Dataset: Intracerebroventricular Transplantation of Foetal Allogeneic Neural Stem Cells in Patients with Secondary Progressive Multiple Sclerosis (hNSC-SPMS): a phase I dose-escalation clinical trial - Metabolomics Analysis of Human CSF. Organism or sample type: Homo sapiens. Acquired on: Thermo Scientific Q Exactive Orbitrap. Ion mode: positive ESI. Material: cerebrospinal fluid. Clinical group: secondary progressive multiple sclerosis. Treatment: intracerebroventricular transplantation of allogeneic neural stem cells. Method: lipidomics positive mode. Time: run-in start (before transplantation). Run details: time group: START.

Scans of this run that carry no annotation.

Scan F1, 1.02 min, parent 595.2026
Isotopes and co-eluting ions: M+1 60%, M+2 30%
#m/z (Th)  INTENSITY [%]
59.061  89
83.059  91
115.852  90
357.738  100
542.848  95

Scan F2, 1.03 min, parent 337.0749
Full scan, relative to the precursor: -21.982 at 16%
#m/z (Th)  INTENSITY [%]
58.823  5
59.381  5
59.906  5
84.814  6
93.377  5
196.180  8
337.075  100

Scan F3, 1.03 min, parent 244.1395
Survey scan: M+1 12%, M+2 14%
#m/z (Th)  INTENSITY [%]
67.087  3
98.921  3
101.009  8
119.019  100
129.105  3
137.029  69
142.035  70
143.056  3
160.046  26
161.044  3
161.066  74
179.076  77
184.082  5
242.055  3

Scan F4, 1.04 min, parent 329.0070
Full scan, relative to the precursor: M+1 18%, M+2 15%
#m/z (Th)  INTENSITY [%]
104.993  100
151.145  6
151.846  5
227.020  6
235.058  6
247.005  18

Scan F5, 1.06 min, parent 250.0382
#m/z (Th)  INTENSITY [%]
86.038  33
120.925  29
186.967  33
227.022  100
229.001  73

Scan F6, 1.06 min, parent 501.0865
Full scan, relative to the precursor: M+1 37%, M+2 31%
#m/z (Th)  INTENSITY [%]
50.773  89
57.917  74
60.664  81
67.430  100
75.101  88
94.967  85
137.712  96
141.688  84
167.725  89

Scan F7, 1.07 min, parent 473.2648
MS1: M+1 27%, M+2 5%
#m/z (Th)  INTENSITY [%]
59.061  100
84.868  10
127.898  10
150.131  10
163.824  11
404.888  11

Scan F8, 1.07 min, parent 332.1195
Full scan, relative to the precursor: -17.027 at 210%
#m/z (Th)  INTENSITY [%]
69.928  83
70.048  70
139.122  76
200.914  82
232.183  100

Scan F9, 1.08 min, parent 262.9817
#m/z (Th)  INTENSITY [%]
104.993  73
114.841  10
119.019  100
137.029  43
161.041  12
161.066  84
179.076  86

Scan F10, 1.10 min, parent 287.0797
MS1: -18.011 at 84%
#m/z (Th)  INTENSITY [%]
62.983  28
141.824  23
189.182  26
204.994  30
227.022  100
227.042  45
229.003  40

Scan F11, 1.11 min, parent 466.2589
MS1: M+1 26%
#m/z (Th)  INTENSITY [%]
62.978  87
90.588  81
101.352  85
109.373  86
112.626  85
191.107  100
207.559  87
356.463  83

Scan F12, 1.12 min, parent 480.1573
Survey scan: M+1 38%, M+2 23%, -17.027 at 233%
#m/z (Th)  INTENSITY [%]
60.055  50
75.043  49
91.058  100
112.086  44
252.780  59
359.026  58
382.199  48
437.000  51

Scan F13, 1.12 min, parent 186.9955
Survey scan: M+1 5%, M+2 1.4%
#m/z (Th)  INTENSITY [%]
68.955  6
104.993  100
145.098  7
184.859  6

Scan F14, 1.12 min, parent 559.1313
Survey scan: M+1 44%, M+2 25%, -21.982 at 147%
#m/z (Th)  INTENSITY [%]
65.094  71
109.963  85
181.092  100
559.134  90

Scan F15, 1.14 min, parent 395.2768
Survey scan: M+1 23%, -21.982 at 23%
#m/z (Th)  INTENSITY [%]
59.017  18
60.045  20
100.005  21
120.869  23
121.039  22
249.796  26
395.277  100

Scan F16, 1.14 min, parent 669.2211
#m/z (Th)  INTENSITY [%]
59.061  84
113.045  89
318.173  98
341.691  100
589.066  96

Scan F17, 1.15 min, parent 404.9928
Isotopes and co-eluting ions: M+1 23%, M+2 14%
#m/z (Th)  INTENSITY [%]
53.777  80
57.493  83
58.321  65
60.224  66
60.707  79
63.349  69
82.220  71
89.400  73
89.714  77
95.656  78
97.352  71
121.889  73
203.713  100

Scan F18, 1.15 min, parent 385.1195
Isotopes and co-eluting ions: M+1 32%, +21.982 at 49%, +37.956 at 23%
#m/z (Th)  INTENSITY [%]
55.268  48
62.579  50
67.775  55
90.037  69
129.045  100
217.478  74
220.801  56

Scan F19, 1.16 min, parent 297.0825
#m/z (Th)  INTENSITY [%]
73.048  5
91.058  28
221.250  2
225.044  13
265.020  4
266.999  18
281.051  27
281.079  2
283.030  100

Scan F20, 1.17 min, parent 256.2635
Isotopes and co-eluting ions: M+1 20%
#m/z (Th)  INTENSITY [%]
111.349  34
123.536  41
212.480  39
218.020  46
240.335  40
256.264  100

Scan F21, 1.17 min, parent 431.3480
#m/z (Th)  INTENSITY [%]
59.061  83
62.093  61
83.021  68
91.058  100
244.259  75

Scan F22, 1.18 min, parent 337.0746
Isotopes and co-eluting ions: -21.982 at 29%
#m/z (Th)  INTENSITY [%]
138.137  3
182.044  3
283.904  3
337.075  100

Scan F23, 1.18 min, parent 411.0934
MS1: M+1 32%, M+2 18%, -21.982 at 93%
#m/z (Th)  INTENSITY [%]
53.972  1
157.188  1
274.189  1
411.094  100

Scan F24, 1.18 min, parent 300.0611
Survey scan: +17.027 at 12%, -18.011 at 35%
#m/z (Th)  INTENSITY [%]
91.058  2
212.063  1
267.998  2
269.998  1
282.051  5
284.026  6
284.057  1
285.029  1
286.028  11
300.062  100

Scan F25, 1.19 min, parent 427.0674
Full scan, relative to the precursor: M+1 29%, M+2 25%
#m/z (Th)  INTENSITY [%]
58.466  93
79.808  99
82.926  100

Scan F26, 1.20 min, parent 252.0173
#m/z (Th)  INTENSITY [%]
83.870  6
116.084  9
149.045  7
150.045  13
167.056  54
168.055  100
210.103  30
229.001  59
229.019  12
230.999  13
247.011  34

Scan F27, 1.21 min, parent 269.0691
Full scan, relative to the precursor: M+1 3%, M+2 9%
#m/z (Th)  INTENSITY [%]
70.005  7
71.006  6
104.993  41
167.055  35
209.103  16
227.022  100
229.001  47
247.013  21

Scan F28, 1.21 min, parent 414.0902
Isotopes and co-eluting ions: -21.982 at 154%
#m/z (Th)  INTENSITY [%]
80.949  7
89.967  7
91.058  10
256.150  8
414.093  100

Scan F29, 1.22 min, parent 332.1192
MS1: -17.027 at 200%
#m/z (Th)  INTENSITY [%]
53.935  29
95.988  29
126.075  33
149.828  33
223.064  100
225.043  62
281.839  34
299.063  37

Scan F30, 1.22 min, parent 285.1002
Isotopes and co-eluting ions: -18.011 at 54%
#m/z (Th)  INTENSITY [%]
207.033  3
209.031  2
224.064  4
225.011  2
225.043  98
225.062  49
226.043  7
227.021  17
227.040  100
229.001  6
229.020  11
245.032  2
247.012  3
268.979  3

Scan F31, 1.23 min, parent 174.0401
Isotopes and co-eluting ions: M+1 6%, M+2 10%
#m/z (Th)  INTENSITY [%]
54.957  24
70.937  19
96.935  17
105.073  19
169.034  100

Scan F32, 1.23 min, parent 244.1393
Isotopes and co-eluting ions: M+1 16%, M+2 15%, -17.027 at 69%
#m/z (Th)  INTENSITY [%]
60.904  3
101.009  9
119.019  100
137.030  61
142.035  57
160.045  23
161.066  76
179.077  73
184.081  4
202.093  3

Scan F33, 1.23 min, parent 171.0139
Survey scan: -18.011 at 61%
#m/z (Th)  INTENSITY [%]
72.045  40
89.072  100
111.094  38
129.850  38

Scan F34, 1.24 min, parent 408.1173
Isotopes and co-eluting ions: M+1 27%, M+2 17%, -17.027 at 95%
#m/z (Th)  INTENSITY [%]
73.048  26
91.058  100
342.998  25
344.976  39
359.028  76
361.210  8

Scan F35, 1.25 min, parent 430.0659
#m/z (Th)  INTENSITY [%]
66.989  76
124.111  86
210.176  89
276.748  100

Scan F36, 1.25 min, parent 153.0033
#m/z (Th)  INTENSITY [%]
120.026  70
124.100  100
128.053  71

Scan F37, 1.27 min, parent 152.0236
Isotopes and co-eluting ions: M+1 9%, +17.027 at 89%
#m/z (Th)  INTENSITY [%]
51.535  75
52.170  72
52.925  75
62.434  77
84.828  100
106.839  89
129.013  91

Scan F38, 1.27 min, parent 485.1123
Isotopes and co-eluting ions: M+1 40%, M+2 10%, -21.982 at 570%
#m/z (Th)  INTENSITY [%]
50.939  78
52.673  80
337.512  96
371.513  98
396.522  100

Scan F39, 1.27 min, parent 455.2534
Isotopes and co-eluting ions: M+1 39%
#m/z (Th)  INTENSITY [%]
59.061  100
227.755  51
285.720  59
293.820  50
438.684  54

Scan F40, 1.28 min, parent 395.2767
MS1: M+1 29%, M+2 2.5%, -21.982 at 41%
#m/z (Th)  INTENSITY [%]
64.066  10
127.947  12
273.738  11
331.278  11
395.275  100

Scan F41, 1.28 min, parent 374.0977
#m/z (Th)  INTENSITY [%]
66.060  8
73.048  13
91.058  100
92.057  20
93.055  18
286.011  12
287.006  20
288.008  33
358.068  20

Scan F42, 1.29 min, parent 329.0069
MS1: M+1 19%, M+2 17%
#m/z (Th)  INTENSITY [%]
104.993  100
161.885  12
227.022  46
247.008  16
305.290  12

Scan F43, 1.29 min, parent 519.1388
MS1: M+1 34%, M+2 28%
#m/z (Th)  INTENSITY [%]
91.058  73
137.027  62
167.057  69
206.123  68
299.061  100
300.178  74
453.779  74

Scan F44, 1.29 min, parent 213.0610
#m/z (Th)  INTENSITY [%]
106.935  92
115.879  100
170.973  91
171.031  81

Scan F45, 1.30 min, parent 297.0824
#m/z (Th)  INTENSITY [%]
53.920  2
57.915  2
62.959  2
69.037  2
73.048  9
91.058  23
225.043  15
265.021  6
266.999  17
281.051  24
281.075  2
283.031  100

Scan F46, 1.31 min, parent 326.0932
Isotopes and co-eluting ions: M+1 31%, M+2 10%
#m/z (Th)  INTENSITY [%]
52.965  13
144.980  17
261.005  19
261.030  100
315.188  23

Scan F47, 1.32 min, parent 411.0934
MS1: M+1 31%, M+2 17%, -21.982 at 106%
#m/z (Th)  INTENSITY [%]
51.790  2
54.706  2
59.625  2
146.567  2
147.643  2
152.294  2
173.708  2
195.851  2
333.559  2
411.094  100

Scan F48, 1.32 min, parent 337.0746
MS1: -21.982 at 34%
#m/z (Th)  INTENSITY [%]
205.961  12
337.075  100

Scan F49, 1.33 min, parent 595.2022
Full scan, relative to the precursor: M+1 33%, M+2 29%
#m/z (Th)  INTENSITY [%]
59.061  100
65.606  48
75.943  43
77.331  51
118.460  50

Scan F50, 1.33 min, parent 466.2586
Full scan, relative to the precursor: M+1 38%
#m/z (Th)  INTENSITY [%]
53.900  45
103.089  52
170.924  53
191.107  100
255.812  63
307.340  81

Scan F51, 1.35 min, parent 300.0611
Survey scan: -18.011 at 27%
#m/z (Th)  INTENSITY [%]
75.875  3
204.779  3
231.066  3
270.000  3
284.032  6
286.030  11
300.062  100

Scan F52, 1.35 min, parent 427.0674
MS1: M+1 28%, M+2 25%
#m/z (Th)  INTENSITY [%]
53.946  81
55.997  73
62.989  78
150.969  100
162.049  82
196.130  96
252.208  97
274.253  99

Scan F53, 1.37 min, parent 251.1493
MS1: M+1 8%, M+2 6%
#m/z (Th)  INTENSITY [%]
75.045  5
135.080  7
149.045  12
167.055  100
169.035  3
175.801  4
209.103  22

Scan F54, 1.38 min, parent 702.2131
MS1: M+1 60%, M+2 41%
#m/z (Th)  INTENSITY [%]
236.962  89
267.975  92
305.707  83
468.201  100

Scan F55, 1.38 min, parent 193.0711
#m/z (Th)  INTENSITY [%]
50.027  17
92.867  22
128.878  25
169.035  73
169.053  100
176.841  21

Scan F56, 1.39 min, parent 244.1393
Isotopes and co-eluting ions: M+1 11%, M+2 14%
#m/z (Th)  INTENSITY [%]
58.964  2
60.905  2
101.009  10
119.019  100
124.025  5
137.030  64
142.035  60
160.045  30
161.066  88
179.053  4
179.076  79
184.082  5
202.094  2

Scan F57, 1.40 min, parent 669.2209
#m/z (Th)  INTENSITY [%]
59.061  100
59.943  55
168.052  74
273.789  80
364.030  72
574.945  97

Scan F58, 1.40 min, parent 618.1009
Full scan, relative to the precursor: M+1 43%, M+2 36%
#m/z (Th)  INTENSITY [%]
103.027  71
110.025  64
167.094  66
233.070  65
319.869  71
380.366  100
392.993  70
400.793  69
401.877  72
407.218  95
457.018  75
612.983  80

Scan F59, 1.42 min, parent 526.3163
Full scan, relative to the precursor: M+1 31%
#m/z (Th)  INTENSITY [%]
53.062  71
64.357  71
79.349  100
100.717  85
108.746  78
161.369  98
175.074  82
341.541  84
426.465  96

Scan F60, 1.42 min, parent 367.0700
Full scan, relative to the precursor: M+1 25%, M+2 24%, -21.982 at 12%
#m/z (Th)  INTENSITY [%]
65.408  86
68.479  85
68.675  77
69.607  71
77.621  79
90.384  80
92.156  98
114.175  76
128.123  80
149.458  75
153.671  78
161.617  100
280.385  83

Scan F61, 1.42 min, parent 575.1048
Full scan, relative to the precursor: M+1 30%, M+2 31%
#m/z (Th)  INTENSITY [%]
59.919  69
79.042  76
97.083  76
98.911  84
354.942  95
482.806  100
488.011  98

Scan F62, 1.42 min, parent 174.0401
#m/z (Th)  INTENSITY [%]
50.761  68
62.110  78
65.183  81
72.256  81
73.046  76
75.917  86
110.461  100
130.478  93
153.424  94

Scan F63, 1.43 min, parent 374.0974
#m/z (Th)  INTENSITY [%]
73.048  27
91.058  100
92.057  21
119.917  12
126.090  14
232.987  13
249.143  14
287.007  29
288.008  42
306.018  18
358.067  17

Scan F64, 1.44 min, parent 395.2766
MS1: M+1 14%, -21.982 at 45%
#m/z (Th)  INTENSITY [%]
55.985  27
56.207  30
67.542  31
75.639  37
92.161  37
94.633  37
205.348  33
395.278  100

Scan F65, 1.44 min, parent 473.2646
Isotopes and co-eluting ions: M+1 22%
#m/z (Th)  INTENSITY [%]
56.042  37
59.061  100
61.012  29
63.960  29
185.932  39
210.979  34
399.321  32

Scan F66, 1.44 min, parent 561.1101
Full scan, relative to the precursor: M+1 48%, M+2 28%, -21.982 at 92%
#m/z (Th)  INTENSITY [%]
52.982  28
59.078  28
66.962  28
561.112  100

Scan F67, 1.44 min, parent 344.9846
#m/z (Th)  INTENSITY [%]
104.993  81
110.137  24
127.909  21
169.986  25
238.161  24
261.031  100
303.057  28

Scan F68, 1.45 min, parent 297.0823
#m/z (Th)  INTENSITY [%]
65.069  1
73.048  9
84.104  1
90.008  1
91.058  21
225.043  12
265.021  6
266.999  19
281.051  25
281.079  2
283.030  100

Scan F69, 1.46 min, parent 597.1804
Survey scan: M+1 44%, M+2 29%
#m/z (Th)  INTENSITY [%]
59.061  100
60.776  33
83.252  42
110.722  33
193.463  33
243.047  36
267.738  37

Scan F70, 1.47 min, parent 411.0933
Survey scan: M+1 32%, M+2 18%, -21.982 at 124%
#m/z (Th)  INTENSITY [%]
153.879  2
163.102  2
281.006  2
284.849  2
411.094  100

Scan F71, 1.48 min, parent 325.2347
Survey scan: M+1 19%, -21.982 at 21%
#m/z (Th)  INTENSITY [%]
74.909  34
83.113  30
91.986  38
170.972  31
302.059  89
325.233  100

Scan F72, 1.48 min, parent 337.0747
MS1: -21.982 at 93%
#m/z (Th)  INTENSITY [%]
52.675  47
54.541  68
58.060  61
69.095  57
69.867  67
133.785  68
250.461  69
337.074  100

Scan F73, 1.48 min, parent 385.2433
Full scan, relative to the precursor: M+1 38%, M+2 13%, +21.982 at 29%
#m/z (Th)  INTENSITY [%]
57.807  26
61.485  22
73.705  30
112.489  24
122.784  28
144.191  27
156.577  27
158.394  28
158.731  26
175.045  100
272.474  27

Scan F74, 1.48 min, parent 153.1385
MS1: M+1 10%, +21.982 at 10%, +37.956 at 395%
#m/z (Th)  INTENSITY [%]
124.100  6
153.139  100

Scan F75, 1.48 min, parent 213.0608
#m/z (Th)  INTENSITY [%]
75.065  55
130.849  68
170.913  61
171.015  81
171.030  100

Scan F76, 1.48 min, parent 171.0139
#m/z (Th)  INTENSITY [%]
53.956  56
72.045  84
89.072  100

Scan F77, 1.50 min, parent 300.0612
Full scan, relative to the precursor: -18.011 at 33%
#m/z (Th)  INTENSITY [%]
73.952  1
91.058  2
186.943  1
217.898  2
269.997  3
282.052  6
284.030  7
286.029  8
300.062  100

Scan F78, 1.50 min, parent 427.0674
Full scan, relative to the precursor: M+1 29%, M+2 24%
#m/z (Th)  INTENSITY [%]
115.089  88
130.474  93
132.001  100
147.623  100
154.591  91

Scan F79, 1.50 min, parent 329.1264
#m/z (Th)  INTENSITY [%]
104.993  100
171.023  17
223.195  16
227.022  46

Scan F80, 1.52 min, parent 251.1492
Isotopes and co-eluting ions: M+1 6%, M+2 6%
#m/z (Th)  INTENSITY [%]
75.045  1
135.081  1
149.045  12
167.055  100
169.035  3
209.102  20
228.022  1
230.001  2

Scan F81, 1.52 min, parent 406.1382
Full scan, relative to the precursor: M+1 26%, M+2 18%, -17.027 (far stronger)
#m/z (Th)  INTENSITY [%]
60.956  90
159.034  97
195.766  97
289.190  98
296.818  98
324.194  100

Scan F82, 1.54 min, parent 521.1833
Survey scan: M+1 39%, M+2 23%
#m/z (Th)  INTENSITY [%]
59.061  100
84.064  3
201.893  3
519.473  3

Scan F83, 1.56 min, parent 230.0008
#m/z (Th)  INTENSITY [%]
60.073  54
73.913  56
111.045  66
156.908  61
230.002  100

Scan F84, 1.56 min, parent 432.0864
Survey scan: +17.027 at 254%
#m/z (Th)  INTENSITY [%]
65.070  9
71.018  9
73.047  16
91.058  100
92.057  19
93.055  10
167.055  30
169.053  10
287.776  10
360.030  16
361.025  23
362.027  54
365.937  11
396.707  10

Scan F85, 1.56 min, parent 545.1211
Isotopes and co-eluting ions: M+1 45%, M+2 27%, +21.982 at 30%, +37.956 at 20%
#m/z (Th)  INTENSITY [%]
281.053  40
299.064  57
403.424  43
469.068  98
485.099  100
487.080  86

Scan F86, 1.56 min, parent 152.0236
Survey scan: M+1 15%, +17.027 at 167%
#m/z (Th)  INTENSITY [%]
69.840  86
70.872  77
71.253  81
83.193  83
83.422  100
90.798  86
101.645  89

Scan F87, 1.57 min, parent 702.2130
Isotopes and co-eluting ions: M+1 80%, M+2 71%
#m/z (Th)  INTENSITY [%]
60.079  64
91.058  87
278.777  100
361.155  85
370.230  88
656.767  95

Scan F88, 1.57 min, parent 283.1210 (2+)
#m/z (Th)  INTENSITY [%]
91.058  1
207.032  2
223.064  52
225.043  100
227.022  13
268.973  1
285.007  3
285.030  3
301.059  19

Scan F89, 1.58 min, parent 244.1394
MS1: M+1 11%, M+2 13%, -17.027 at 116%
#m/z (Th)  INTENSITY [%]
75.981  3
76.927  3
101.009  10
105.121  4
119.019  100
137.030  59
142.035  58
160.045  32
161.066  72
179.077  77
184.082  8
226.062  6
228.042  18

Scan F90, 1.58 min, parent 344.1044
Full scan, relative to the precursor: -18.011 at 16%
#m/z (Th)  INTENSITY [%]
61.069  4
87.965  5
115.935  5
116.055  5
233.206  5
236.051  6
243.808  5
268.980  6
286.009  9
301.059  22
302.027  10
302.060  100

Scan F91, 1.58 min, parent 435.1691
#m/z (Th)  INTENSITY [%]
50.861  74
76.238  87
79.516  84
102.614  100
110.141  84
